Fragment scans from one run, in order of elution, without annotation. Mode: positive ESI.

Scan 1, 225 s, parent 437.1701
120.0806 4
183.1054 6
197.1203 6
334.0694 3
346.0721 3
349.0716 11
350.0718 5
366.0956 5
367.0897 4
378.0966 100
379.0997 25
380.1050 3
420.1422 38
421.1544 9

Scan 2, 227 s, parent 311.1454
98.0553 5
99.0606 3
106.0706 24
118.0642 4
120.0808 6
132.0444 7
146.0597 9
148.0393 3
166.0751 6
182.0972 6
183.1015 19
184.1088 4
195.1025 7
196.1114 18
197.1182 100
198.1214 15
210.1273 18
211.1331 92
212.1360 19
214.1223 4
228.1360 9
230.1174 6

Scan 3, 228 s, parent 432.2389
136.0767 3
159.0895 4
182.0939 10
183.1022 100
184.1050 15
193.0985 11
197.1160 3
205.0965 4
212.0906 3
263.1753 8
264.1805 3
307.1691 5
308.1736 17

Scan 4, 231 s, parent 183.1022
116.0609 6
139.0557 4
140.0622 4
142.0754 7
143.0760 4
144.0777 5
153.0678 10
154.0765 8
155.0829 3
156.0885 3
164.0617 4
165.0693 9
166.0752 77
167.0765 25
168.0789 16
169.0594 2
180.0793 19
181.0874 69
183.1026 100

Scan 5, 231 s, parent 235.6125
99.0635 4
102.0458 5
119.0920 5
128.0571 5
129.0366 5
136.1114 5
140.0643 5
156.0894 6
157.0921 8
163.0539 5
165.0661 5
166.0762 24
167.0816 11
168.0784 6
169.0490 5
171.0662 4
172.0382 7
172.0754 5
175.0387 4
179.1031 5
180.0816 6
181.0874 8
182.0618 5
182.0946 11
183.0710 5
183.1022 100
184.0415 7
184.1073 37
192.0830 7
198.0600 9
199.0728 15
200.0753 13
202.0528 5
209.0402 6
215.0538 4
230.0566 5

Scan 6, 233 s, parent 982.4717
159.0863 16
173.1272 21
174.1293 7
183.1048 44
187.1436 7
199.1077 24
201.1255 11
227.1000 30
229.1176 28
247.1285 11
298.1417 14
328.1507 9
356.1414 30
376.1612 7
387.1827 8
411.2217 14
413.1637 13
425.2073 12
455.2156 10
473.2258 100
474.2194 19
497.2114 8
500.2729 15
501.2707 8
536.2404 7
631.2934 8
642.2665 7
676.3052 10
684.3153 10
694.3395 7
797.4022 39
798.4069 16
978.4320 7
980.1122 16
980.4509 9
980.7935 12

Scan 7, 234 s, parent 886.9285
136.0757 99
199.1081 19
223.1049 14
227.1023 64
231.1701 73
249.1614 31
251.1031 28
277.1528 33
286.1377 18
296.1238 100
297.1253 15
314.1352 69
383.1523 22
437.2259 18
449.2020 21
459.1868 14
477.2058 13
590.2773 19
646.7999 14
647.3028 17
681.3120 23
681.8096 20
690.3156 22
707.3582 45
708.3639 19
749.3374 14
762.8397 27
763.3383 20
763.8425 14
771.8361 22
772.3501 22
819.3889 13
828.3847 31
828.8892 33
866.3763 25
886.9241 55

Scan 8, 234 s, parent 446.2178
182.0949 10
183.1022 100
184.1052 16

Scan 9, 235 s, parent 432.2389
182.0978 12
183.1020 100
184.1055 14
308.1733 5

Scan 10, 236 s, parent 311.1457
98.0557 5
106.0713 22
118.0648 3
132.0437 5
146.0618 4
168.0918 3
182.0944 4
183.1028 13
195.0993 3
196.1118 17
197.1182 79
198.1214 14
204.1138 3
210.1261 18
211.1333 100
212.1348 13
225.1483 5
228.1378 5
230.1156 5

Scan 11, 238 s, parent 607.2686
183.1031 31
184.1062 9
197.1160 7
210.1293 12
211.1336 100
212.1349 13
235.1309 7
301.1286 5

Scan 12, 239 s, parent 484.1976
182.0958 13
183.1022 100
184.1057 11

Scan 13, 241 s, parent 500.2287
196.1113 13
197.1180 100
198.1208 11
213.1130 5

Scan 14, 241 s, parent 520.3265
114.0554 100
115.0609 3
120.0821 5
183.1045 6
197.1175 42
198.1228 5
213.1145 3
227.1273 12
228.1306 9
371.2557 3
520.3251 22

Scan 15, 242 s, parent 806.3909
120.0806 27
175.1173 10
187.1078 10
187.1439 26
197.1205 10
199.0700 13
199.1798 10
213.1610 10
215.1388 32
217.0821 19
219.1486 40
227.0647 21
227.1737 13
234.1244 11
245.0763 100
247.1427 18
298.1394 15
310.2109 13
316.1505 15
326.1344 12
328.2215 10
344.1456 80
345.1479 18
361.1858 14
375.2343 14
411.2248 10
429.2303 13
439.2173 20
457.2274 23
650.2801 10
653.3486 16
719.3730 15
773.3461 48
773.8444 49
774.3459 21
774.8424 13

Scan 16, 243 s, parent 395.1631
97.0665 8
109.1036 4
120.0830 29
143.1204 6
151.1078 9
159.1143 6
163.1107 8
164.0692 10
165.0712 5
180.0838 5
182.0951 6
183.1024 33
184.1023 8
189.1262 5
197.1201 20
204.0996 6
205.0937 7
211.1326 5
212.1596 6
219.0803 6
230.1535 100
231.0686 4
231.1548 13
232.1302 14
235.1064 4
253.1208 5
266.1071 4
268.1089 4
273.1469 5
277.2123 5
307.1440 6
317.1685 5
347.1988 5
358.1951 5
377.2810 5
393.2200 8

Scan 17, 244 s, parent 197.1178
123.0834 2
137.0994 2
139.0516 2
140.0563 2
146.0697 2
153.0693 3
154.0768 14
155.0842 62
156.0823 2
165.0714 3
166.0732 12
167.0792 4
168.0892 9
169.0980 4
170.1088 2
180.0828 7
181.0860 31
182.0921 46
183.0965 13
185.0812 2
194.0942 3
195.1022 11
197.1186 100

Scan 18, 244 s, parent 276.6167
119.0735 4
169.0884 8
182.0956 14
183.1019 100
184.1050 12
196.1116 4
197.1179 29
198.1229 7
272.1432 5

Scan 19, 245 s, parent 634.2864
110.0724 3
120.0804 6
159.0912 4
181.0935 5
182.0945 10
183.1017 93
184.1069 11
195.1026 6
196.1094 7
197.1187 15
198.1215 3
206.0926 4
207.1023 62
208.1023 11
209.1165 3
211.1338 5
220.1064 6
224.1063 12
225.1128 100
226.1165 23
228.1369 3
233.1611 6
235.1013 5
235.1335 7
237.1125 5
248.1117 4
249.1131 13
250.1135 5
291.1194 3
309.1344 7
327.1457 10
345.1566 22
360.1540 4
514.2463 3
537.3305 3
634.2844 3

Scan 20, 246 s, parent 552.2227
183.1017 6
196.1133 7
197.1179 72
198.1211 11
262.0524 11
263.0591 100
264.0615 14
265.0567 4
549.2686 4

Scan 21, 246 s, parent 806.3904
111.0435 18
120.0814 27
183.1028 21
189.1145 19
197.1200 31
198.1176 18
211.1312 16
213.1228 17
215.1399 24
219.0834 21
219.1423 61
234.1219 17
247.1439 42
250.0845 45
268.0942 25
277.2169 23
279.2360 16
295.2218 31
302.1706 16
361.1880 32
366.1498 17
371.1799 27
401.1848 27
403.2089 18
405.2279 29
414.2302 16
461.7718 50
499.2703 17
500.2415 54
514.7947 21
613.3318 100
614.3402 28
726.4146 57
727.4097 32
783.4279 20
804.4257 29

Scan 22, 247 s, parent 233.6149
165.0702 7
166.0759 25
167.0806 4
168.0803 3
181.0885 11
182.0950 16
183.1021 100
184.1082 7
199.0732 18

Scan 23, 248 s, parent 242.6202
92.0576 3
144.0417 5
159.0653 5
165.0702 4
166.0755 18
167.0776 6
172.0396 7
180.0785 3
181.0864 12
182.0957 20
183.1025 100
184.1074 14
197.1178 6
199.0724 9

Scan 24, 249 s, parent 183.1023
115.0552 3
116.0607 4
117.0581 3
129.0681 3
130.0716 2
139.0550 4
140.0612 5
141.0681 3
142.0761 4
143.0730 2
144.0781 3
152.0622 2
153.0686 7
154.0767 6
155.0796 2
156.0899 2
157.0883 2
164.0602 2
165.0696 13
166.0759 58
167.0758 22
168.0784 13
169.0636 5
180.0806 13
181.0862 57
183.1026 100

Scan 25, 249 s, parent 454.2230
182.0959 10
183.1021 100
184.1061 11

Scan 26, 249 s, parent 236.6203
165.0690 8
166.0759 31
167.0791 11
168.0802 4
181.0864 11
182.0953 18
183.1024 100
184.1070 17
199.0728 18

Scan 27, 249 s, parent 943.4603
182.0961 14
183.1022 100
184.1056 13

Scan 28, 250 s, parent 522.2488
232.1112 2
233.1180 18
234.1255 38
235.1284 6
266.1147 4
522.2485 100

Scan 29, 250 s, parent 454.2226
182.0957 13
183.1022 100
184.1062 13

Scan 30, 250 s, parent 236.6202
140.0632 3
146.0608 5
165.0732 5
166.0762 24
167.0775 6
168.0788 4
169.0862 4
180.0811 4
181.0862 12
182.0960 10
183.1018 100
184.1072 12
185.1082 3
198.0649 4
199.0725 21
216.0991 4

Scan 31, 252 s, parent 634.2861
182.0951 7
183.1025 50
184.1053 7
195.0998 3
197.1160 11
207.1018 16
208.1075 4
211.1328 4
225.1124 24
226.1153 5
249.1121 5
309.1319 5
327.1437 4
344.1494 7
345.1545 100
346.1572 18
347.1593 4

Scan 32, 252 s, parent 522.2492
183.1019 29
197.1166 5
198.1198 5
211.1335 15
212.1388 7
232.1111 3
233.1179 21
234.1251 35
235.1311 8
406.2726 14
407.2732 4
424.2828 100
425.2872 28
426.2975 7
520.2335 30
522.2504 49

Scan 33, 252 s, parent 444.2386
182.0952 10
183.1022 79
184.1067 10
424.2877 4
442.2943 100

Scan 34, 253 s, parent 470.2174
182.0957 11
183.1022 100
184.1053 11

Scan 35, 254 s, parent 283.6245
106.0716 4
183.1019 13
196.1122 16
197.1179 100
198.1226 16
211.1342 17
212.1411 7

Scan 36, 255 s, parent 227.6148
92.0568 3
116.0498 5
144.0442 8
146.0597 4
165.0694 7
166.0753 26
167.0799 9
168.0793 5
172.0383 6
180.0801 4
181.0886 7
182.0959 16
183.1022 100
184.1063 15
199.0728 10

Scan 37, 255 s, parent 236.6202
92.0561 4
116.0505 4
144.0444 6
146.0602 3
165.0694 3
166.0757 17
167.0801 5
172.0391 10
181.0866 7
182.0952 13
183.1021 100
184.1065 18
199.0729 10

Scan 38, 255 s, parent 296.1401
120.0811 12
182.0943 12
183.1022 26
184.1059 4
196.1113 9
197.1177 100
198.1217 17
230.1532 15
231.1564 3

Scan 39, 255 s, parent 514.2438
197.1181 16
210.1271 10
211.1335 100
212.1370 12

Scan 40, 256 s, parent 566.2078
159.0770 4
183.1028 16
184.1083 3
194.0967 5
195.1022 50
196.1092 38
197.1138 9
211.0973 4
211.1360 6
276.0684 9
277.0746 100
278.0761 20
278.1746 23
280.1550 4
337.2527 4
496.3229 3
513.3333 5
550.2787 3

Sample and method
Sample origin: Mus musculus
Acquired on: impact
Material: caecum tissue
Extract: methanol-water (1:1)
Health: healthy
Method: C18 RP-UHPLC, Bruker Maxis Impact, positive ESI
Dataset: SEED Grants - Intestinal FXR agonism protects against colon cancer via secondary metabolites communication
